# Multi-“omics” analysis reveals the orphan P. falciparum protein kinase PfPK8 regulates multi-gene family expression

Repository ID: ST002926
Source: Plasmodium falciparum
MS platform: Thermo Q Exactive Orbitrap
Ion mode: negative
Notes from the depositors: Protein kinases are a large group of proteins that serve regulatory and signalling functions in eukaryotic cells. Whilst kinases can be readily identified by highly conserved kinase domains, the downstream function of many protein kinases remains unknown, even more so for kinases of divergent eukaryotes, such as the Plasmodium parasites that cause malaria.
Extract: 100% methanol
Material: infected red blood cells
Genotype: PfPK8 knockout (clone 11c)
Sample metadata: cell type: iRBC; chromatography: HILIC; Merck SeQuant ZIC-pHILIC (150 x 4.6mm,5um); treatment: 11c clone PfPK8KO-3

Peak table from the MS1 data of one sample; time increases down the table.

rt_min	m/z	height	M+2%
7.76	254.103	6.9e4	-
7.76	227.211	5.6e4	-
7.77	522.284	3.8e5	-
7.77	187.098	3.4e5	-
7.77	173.118	3.4e5	-
7.77	241.108	3.3e5	-
7.77	149.108	2.8e5	-
7.77	169.051	2.6e5	-
7.77	113.061	2.2e5	-
7.77	187.134	2.1e5	-
7.77	464.315	2.0e5	-
7.77	325.184	1.9e5	-
7.77	619.287	1.8e5	-
7.77	201.113	1.7e5	-
7.77	299.223	1.6e5	-
7.77	183.066	1.6e5	-
7.77	568.363	1.6e5	-
7.77	211.098	1.5e5	-
7.77	257.103	1.4e5	-
7.77	271.119	1.4e5	-
7.77	580.326	1.4e5	-
7.77	501.329	1.3e5	-
7.77	255.124	1.2e5	-
7.77	239.140	1.2e5	-
7.77	243.087	1.1e5	-
7.77	260.129	1.1e5	-
7.77	213.150	1.1e5	-
7.77	231.124	6.9e4	-
7.79	185.082	4.4e5	-
7.79	582.341	4.4e5	-
7.79	142.100	4.3e5	-
7.79	213.077	4.1e5	-
7.79	540.331	3.7e5	-
7.79	227.093	3.5e5	-
7.79	245.103	3.3e5	-
7.79	476.278	3.3e5	-
7.79	152.072	3.2e5	-
7.79	135.092	3.2e5	-
7.79	709.488	3.2e5	-
7.79	155.035	3.0e5	-
7.79	468.306	3.0e5	-
7.79	341.208	3.0e5	-
7.79	723.504	2.9e5	-
7.79	229.108	2.9e5	-
7.79	143.083	2.9e5	-
7.79	199.061	2.9e5	-
7.79	285.208	2.7e5	-
7.79	903.667	2.6e5	-
7.79	1031.551	2.6e5	-
7.79	180.016	2.6e5	-
7.79	113.024	2.6e5	-
7.79	145.087	2.5e5	-
7.79	131.071	2.5e5	-
7.79	132.049	2.5e5	-
7.79	97.066	2.5e5	-
7.79	542.347	2.5e5	-
7.79	173.046	2.4e5	-
7.79	355.224	2.3e5	-
7.79	693.492	2.3e5	-
7.79	141.056	2.2e5	-
7.79	465.309	2.1e5	-
7.79	513.832	2.1e5	-
7.79	500.279	2.0e5	-
7.79	407.280	1.9e5	-
7.79	448.308	1.9e5	-
7.79	217.108	1.8e5	-
7.79	169.087	1.8e5	-
7.79	272.162	1.7e5	-
7.79	245.151	1.7e5	-
7.79	313.214	1.7e5	-
7.79	456.741	1.5e5	-
7.79	125.061	1.5e5	-
7.79	595.289	1.5e5	-
7.79	238.072	1.5e5	-
7.79	156.116	1.4e5	-
7.79	813.976	1.4e5	-
7.79	203.092	1.4e5	-
7.79	482.832	1.3e5	-
7.79	185.130	1.3e5	-
7.79	342.141	1.1e5	-
7.79	255.135	9.1e4	-
7.79	453.308	9.0e4	-
7.79	161.082	7.9e4	-
7.79	315.181	7.8e4	-
7.79	273.098	7.6e4	-
7.79	175.061	7.3e4	-
7.79	255.088	6.9e4	-
7.79	544.266	6.5e4	-
7.79	151.040	6.4e4	-
7.79	139.077	5.6e4	-
7.80	271.167	4.4e5	-
7.80	243.160	4.1e5	-
7.80	454.232	4.1e5	-
7.80	270.182	4.0e5	-
7.80	228.124	4.0e5	-
7.80	344.036	3.9e5	-
7.80	391.209	3.9e5	-
7.80	187.061	3.8e5	-
7.80	525.236	3.8e5	-
7.80	221.093	3.6e5	-
7.80	296.083	3.6e5	-
7.80	257.176	3.6e5	-
7.80	224.166	3.6e5	-
7.80	170.082	3.5e5	-
7.80	186.114	3.4e5	-
7.80	133.992	3.3e5	-
7.80	231.135	3.2e5	-
7.80	413.239	3.2e5	-
7.80	965.665	3.1e5	-
7.80	411.274	3.0e5	-
7.80	455.322	2.9e5	-
7.80	99.045	2.9e5	-
7.80	431.251	2.9e5	-
7.80	654.416	2.8e5	-
7.80	251.104	2.8e5	-
7.80	137.036	2.7e5	-
7.80	271.191	2.7e5	-
7.80	482.254	2.6e5	-
7.80	229.144	2.6e5	-
7.80	440.251	2.5e5	-
7.80	115.040	2.4e5	-
7.80	586.328	2.1e5	-
7.80	595.420	2.1e5	-
7.80	133.087	2.1e5	-
7.80	366.215	2.0e5	-
7.80	126.056	1.9e5	-
7.80	295.141	1.8e5	-
7.80	191.083	1.8e5	-
7.80	208.062	1.8e5	-
7.80	147.066	1.8e5	-
7.80	213.114	1.8e5	-
7.80	231.087	1.7e5	-
7.80	666.483	1.7e5	-
7.80	288.156	1.6e5	-
7.80	261.136	1.5e5	-
7.80	428.184	1.5e5	-
7.80	300.291	1.4e5	-
7.80	246.135	1.4e5	-
7.80	657.419	1.3e5	-
7.80	340.224	1.3e5	-
7.80	666.416	1.3e5	-
7.80	451.831	1.3e5	-
7.80	456.307	1.3e5	-
7.80	381.124	1.3e5	-
7.80	158.082	1.1e5	-
7.80	378.242	9.3e4	-
7.80	241.145	8.5e4	-
7.80	150.056	8.3e4	-
7.80	256.167	7.4e4	-
7.80	814.479	6.7e4	-
7.80	185.046	6.6e4	-
7.80	316.130	6.0e4	-
7.80	111.045	6.0e4	-
7.80	214.108	5.1e4	-
7.82	469.247	4.0e5	-
7.82	486.753	3.5e5	-
7.82	501.666	2.2e5	-
7.82	564.315	1.5e5	-
7.82	495.263	1.3e5	-
7.82	915.501	1.2e5	-
7.82	281.152	1.1e5	-
7.82	230.139	1.1e5	-
7.82	380.257	1.1e5	-
7.82	468.742	9.4e4	-
7.82	408.226	9.2e4	-
7.82	172.098	8.9e4	-
7.82	103.040	8.7e4	-
7.83	514.673	2.8e5	-
7.83	472.737	1.8e5	-
7.83	941.516	1.2e5	-
7.83	481.247	1.0e5	-
7.83	464.254	9.6e4	-
7.83	356.220	8.2e4	-
7.83	660.280	7.4e4	-
7.83	110.976	6.6e4	-
7.83	420.334	6.5e4	-
7.85	943.532	2.2e5	-
7.88	112.973	4.8e4	-
7.88	688.331	4.8e4	-
7.90	311.235	4.6e4	-
7.91	426.286	2.3e5	-
7.91	417.200	5.9e4	-
7.93	135.031	4.6e4	-
7.94	297.066	1.3e5	-
7.94	846.585	5.2e4	-
7.96	673.481	8.0e4	-
7.98	742.547	1.1e5	-
7.99	277.119	7.7e4	-
8.01	267.146	2.3e5	-
8.04	701.513	7.4e4	-
8.04	718.535	5.7e4	-
8.06	218.123	7.0e4	-
8.06	766.538	5.0e4	-
8.07	850.615	7.7e4	-
8.07	699.487	5.5e4	-
8.07	823.588	4.8e4	-
8.07	746.563	4.8e4	-
8.09	864.570	7.8e4	-
8.11	112.993	1.4e5	-
8.14	200.088	4.8e4	-
8.15	529.241	9.5e4	-
8.15	786.529	5.3e4	-
8.17	164.035	3.1e5	-
8.17	535.290	2.8e5	36
8.17	112.977	1.7e5	-
8.17	401.183	1.1e5	-
8.17	743.546	6.1e4	-
8.17	132.012	6.0e4	-
8.19	309.129	1.3e5	-
8.19	761.460	9.6e4	-
8.19	213.186	5.5e4	-
8.19	195.033	4.8e4	-
8.20	168.067	3.9e5	-
8.20	260.104	9.9e4	-
8.22	112.994	1.3e5	-
8.24	264.117	8.6e4	-
8.24	473.311	5.2e4	-
8.24	253.217	4.8e4	-
8.25	665.326	6.0e4	-
8.27	249.055	1.7e5	-
8.30	298.190	7.4e4	-
8.30	134.865	5.8e4	-
8.33	597.386	8.8e4	-
8.35	437.166	4.6e4	-
8.36	301.140	7.4e4	-
8.38	116.960	1.6e5	-
8.38	332.146	1.0e5	-
8.38	181.072	8.4e4	-
8.38	122.968	4.9e4	-
8.40	89.024	4.0e5	-
8.41	112.978	1.3e5	-
8.43	144.067	2.0e5	-
8.43	88.040	6.0e4	-
8.44	400.253	5.3e4	-
8.46	160.949	8.3e4	-
8.48	300.135	4.3e5	-
8.48	218.103	7.0e4	-
8.51	416.187	1.5e5	-
8.53	237.066	6.1e4	-
8.53	164.072	5.2e4	-
8.55	112.979	9.9e4	-
8.56	120.046	4.8e4	-
8.61	112.994	1.6e5	-
8.62	257.151	2.1e5	-
8.64	144.976	8.9e4	-
8.64	244.130	7.4e4	-
8.66	100.986	2.2e5	-
8.66	213.124	1.7e5	-
8.69	255.089	1.6e5	-
8.74	130.051	1.7e5	-
8.74	237.059	1.4e5	-
8.74	161.046	5.8e4	-
8.74	405.178	5.6e4	-
8.75	186.056	8.1e4	-
8.77	237.111	2.1e5	-
8.77	215.129	7.0e4	-
8.78	112.977	1.5e5	-
8.78	112.997	6.5e4	-
8.82	299.066	7.0e4	-
8.82	261.069	5.5e4	-
8.85	714.478	6.3e4	-
8.86	275.047	2.1e5	-
8.86	185.112	1.4e5	-
8.86	112.994	1.4e5	-
8.86	260.077	9.6e4	-
8.88	382.173	2.3e5	-
8.88	212.835	6.4e4	-
8.88	608.338	4.8e4	-
8.88	463.259	4.6e4	-
8.90	112.975	7.3e4	-
8.90	519.154	6.7e4	-
8.90	692.432	6.4e4	-
8.90	319.037	6.1e4	-
8.93	103.015	7.5e4	-
8.93	132.868	6.8e4	-
8.93	101.736	5.4e4	-
8.93	258.134	4.7e4	-
8.93	277.071	4.6e4	-
8.94	341.147	2.0e5	-
8.94	579.244	1.1e5	-
8.94	179.057	4.7e4	-
8.96	757.253	5.2e4	-
8.98	112.994	1.7e5	-
8.98	112.979	1.2e5	-
8.98	620.272	9.1e4	-
8.98	514.148	5.8e4	-
8.99	383.176	5.0e4	-
9.01	449.183	4.8e4	-
9.02	237.051	1.4e5	-
9.02	237.137	8.1e4	-
9.02	160.062	5.6e4	-
9.02	705.423	5.3e4	-
9.06	214.833	7.9e4	-
9.06	119.050	5.3e4	-
9.06	102.056	4.7e4	-
9.06	93.973	4.7e4	-
9.07	105.936	7.7e4	-
9.09	742.540	7.6e4	-
9.09	98.967	5.3e4	-
9.10	460.199	1.2e5	-
9.12	173.093	1.4e5	-
9.12	852.491	1.1e5	-
9.12	607.350	7.8e4	-
9.12	698.300	6.0e4	-
9.12	359.125	5.2e4	-
9.14	220.110	7.3e4	-
9.14	480.182	7.0e4	-
9.14	134.047	5.1e4	-
9.15	675.389	3.4e5	-
9.15	696.299	1.7e5	-
9.15	101.061	1.6e5	-
9.15	934.398	5.7e4	-
9.17	219.175	8.9e4	-
9.17	834.503	5.3e4	-
9.17	570.245	5.0e4	-
9.18	131.091	1.0e5	-
9.18	853.491	6.3e4	-
9.18	101.024	6.2e4	-
9.18	85.029	6.0e4	-
9.20	851.488	2.7e5	-
9.20	516.331	1.2e5	-
9.22	112.977	1.5e5	-
9.22	297.244	6.9e4	-
9.22	499.252	6.6e4	-
9.22	495.250	6.4e4	-
9.22	697.302	6.0e4	-
9.23	89.030	2.7e5	-
9.25	93.973	7.0e4	-
9.26	237.045	1.6e5	-
9.28	143.035	7.5e4	-
9.30	267.066	7.4e4	-
9.31	513.146	2.9e5	-
9.31	499.170	1.2e5	-
9.31	547.316	7.0e4	-
9.31	215.104	5.6e4	-
9.33	328.045	9.9e4	-
9.33	335.069	9.6e4	-
9.33	751.244	8.4e4	-
9.33	650.319	6.1e4	-
9.34	89.017	2.1e5	-
9.34	112.993	1.3e5	-
9.34	516.331	7.8e4	-
9.36	253.131	8.7e4	-
9.36	258.134	5.9e4	-
9.36	193.071	5.7e4	-
9.36	236.995	4.8e4	-
9.39	94.980	1.7e5	-
9.39	251.070	9.4e4	-
9.41	89.019	2.2e5	-
9.41	412.220	1.7e5	-
9.41	112.996	9.1e4	-
9.41	737.269	8.5e4	-
9.41	239.060	7.4e4	-
9.41	692.430	7.1e4	-
9.41	716.292	6.7e4	-
9.41	1192.491	6.0e4	-
9.42	237.137	2.8e5	-
9.42	89.031	1.4e5	-
9.42	185.082	1.2e5	-
9.42	105.936	9.1e4	-
9.42	1211.464	7.2e4	-
9.44	112.977	1.3e5	-
9.44	624.335	8.8e4	-
9.44	848.603	7.4e4	-
9.44	954.391	6.0e4	-
9.46	217.082	2.0e5	-
9.47	112.994	1.6e5	-
9.47	471.262	6.8e4	-
9.49	515.144	7.5e4	-
9.49	127.897	6.8e4	-
9.50	203.104	8.5e4	-
9.50	973.370	7.0e4	-
9.52	297.243	6.9e4	-
9.53	238.120	2.0e5	-
9.53	455.182	1.6e5	-
9.53	1189.985	8.3e4	-
9.55	475.262	1.5e5	-
9.55	93.973	1.1e5	-
9.55	119.050	7.9e4	-
9.57	244.130	1.0e5	-
9.57	219.175	9.7e4	-
9.60	112.978	1.6e5	-
9.60	579.282	1.3e5	-
9.61	226.164	1.0e5	-
9.64	106.981	6.3e4	-
9.71	301.087	1.5e5	-
9.71	475.262	1.4e5	-
9.71	112.994	1.2e5	-
9.72	341.183	4.0e5	-
9.72	93.973	1.2e5	-
9.72	624.337	7.6e4	-
9.72	311.169	7.3e4	-
9.72	214.145	4.9e4	-
9.72	692.432	4.8e4	-
9.74	171.066	4.9e4	-
9.74	119.050	4.7e4	-
9.75	136.007	1.0e5	-
9.75	1192.485	8.1e4	-
9.75	495.250	7.3e4	-
9.77	372.222	1.2e5	-
